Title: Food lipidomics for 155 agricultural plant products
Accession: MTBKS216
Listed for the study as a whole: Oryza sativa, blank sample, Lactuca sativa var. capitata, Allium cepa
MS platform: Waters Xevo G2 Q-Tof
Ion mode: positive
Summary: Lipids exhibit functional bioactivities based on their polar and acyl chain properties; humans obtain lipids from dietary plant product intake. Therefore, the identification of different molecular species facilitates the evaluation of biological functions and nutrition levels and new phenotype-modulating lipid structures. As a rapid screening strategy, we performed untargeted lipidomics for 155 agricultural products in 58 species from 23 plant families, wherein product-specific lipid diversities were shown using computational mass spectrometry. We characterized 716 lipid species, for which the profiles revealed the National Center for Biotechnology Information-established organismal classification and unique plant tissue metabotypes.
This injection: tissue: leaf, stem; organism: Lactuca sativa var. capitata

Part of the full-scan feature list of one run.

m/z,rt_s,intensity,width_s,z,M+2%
279.159,694,3.5e2,6,-,-
198.157,694,3.3e2,2,-,-
147.933,695,1.0e3,2,-,-
338.339,695,3.0e2,3,-,-
139.114,695,3.3e2,2,-,-
171.142,695,3.1e2,2,-,-
392.287,695,4.3e2,3,-,-
695.467,695,4.0e2,1,-,-
139.127,696,2.7e2,2,-,-
130.049,696,2.5e2,2,-,-
128.102,697,3.2e2,3,-,-
690.507,697,3.1e2,3,1,-
167.039,697,2.7e2,1,-,-
139.123,697,2.6e2,2,-,-
183.145,697,3.7e2,5,-,-
169.132,698,7.1e2,8,-,-
450.370,698,3.0e2,2,-,-
149.012,698,3.0e2,2,-,-
167.033,699,3.5e2,4,-,-
188.956,699,8.3e2,5,-,-
170.126,699,1.0e3,5,-,-
690.515,700,4.1e2,7,-,-
207.158,700,2.8e2,2,-,-
155.112,700,2.3e2,2,-,-
183.144,700,6.6e2,2,-,-
151.125,701,2.7e2,5,-,-
147.929,701,7.9e2,1,-,-
716.526,701,2.4e2,1,-,-
151.121,702,4.0e2,3,-,-
171.150,702,3.5e2,2,-,-
130.046,702,2.6e2,1,-,-
129.100,703,2.5e2,3,-,-
149.023,703,8.0e2,5,-,-
209.073,704,3.7e2,2,-,-
139.120,704,3.2e2,2,-,-
392.290,704,2.4e2,2,-,-
188.957,704,1.0e3,3,-,-
147.933,705,7.8e2,2,-,-
190.955,705,7.2e2,2,-,-
111.091,705,2.4e2,2,-,-
279.160,705,3.3e2,2,-,-
251.126,705,2.5e2,1,-,-
183.151,705,4.0e2,3,-,-
690.508,705,3.2e2,3,-,-
171.145,705,5.1e2,2,-,-
155.116,706,3.4e2,2,-,-
130.049,706,2.6e2,2,-,-
714.500,707,3.3e2,5,-,-
712.478,707,2.7e2,3,-,-
149.930,708,1.0e3,9,-,-
690.495,708,3.6e2,3,-,-
183.147,708,3.9e2,3,-,-
139.119,708,4.0e2,3,-,-
151.124,708,2.4e2,4,-,-
171.134,709,2.7e2,3,-,-
894.556,709,2.4e2,2,-,-
450.348,709,3.2e2,2,-,-
129.101,710,3.4e2,2,-,-
712.488,710,2.8e2,3,-,-
241.202,711,3.4e2,1,-,-
125.107,711,2.4e2,3,-,-
169.133,712,8.2e2,3,-,-
139.124,712,3.4e2,3,-,-
167.034,712,4.0e2,4,-,-
279.161,712,3.4e2,3,-,-
690.492,712,2.3e2,2,-,-
129.098,712,2.3e2,2,-,-
153.092,713,2.8e2,2,-,-
199.169,713,2.3e2,4,-,-
188.953,713,1.0e3,2,-,-
171.150,714,3.4e2,3,-,-
279.149,714,3.3e2,2,-,-
714.511,714,2.9e2,2,-,-
128.102,714,2.4e2,1,-,-
155.119,715,2.9e2,1,-,-
712.476,715,3.9e2,3,-,-
151.120,715,3.4e2,3,-,-
241.197,715,2.9e2,3,-,-
279.166,715,2.8e2,3,-,-
280.157,715,2.5e2,2,-,-
170.125,715,7.0e2,2,-,-
183.144,715,3.2e2,2,-,-
153.130,716,3.0e2,2,-,-
128.106,716,2.5e2,1,-,-
338.342,716,4.9e2,1,-,-
188.957,716,9.4e2,1,-,-
695.452,716,4.2e2,3,-,-
714.510,716,2.9e2,1,-,-
171.135,716,2.5e2,6,-,-
139.122,717,3.1e2,7,-,-
171.147,717,3.1e2,2,-,-
207.154,717,2.6e2,3,-,-
129.104,718,3.9e2,2,-,-
167.034,718,3.4e2,2,-,-
279.155,718,6.9e2,3,-,-
128.109,718,2.8e2,4,-,-
199.171,718,4.2e2,1,-,-
142.120,718,2.7e2,2,-,-
169.129,719,4.5e2,7,-,-
149.022,719,9.5e2,6,-,-
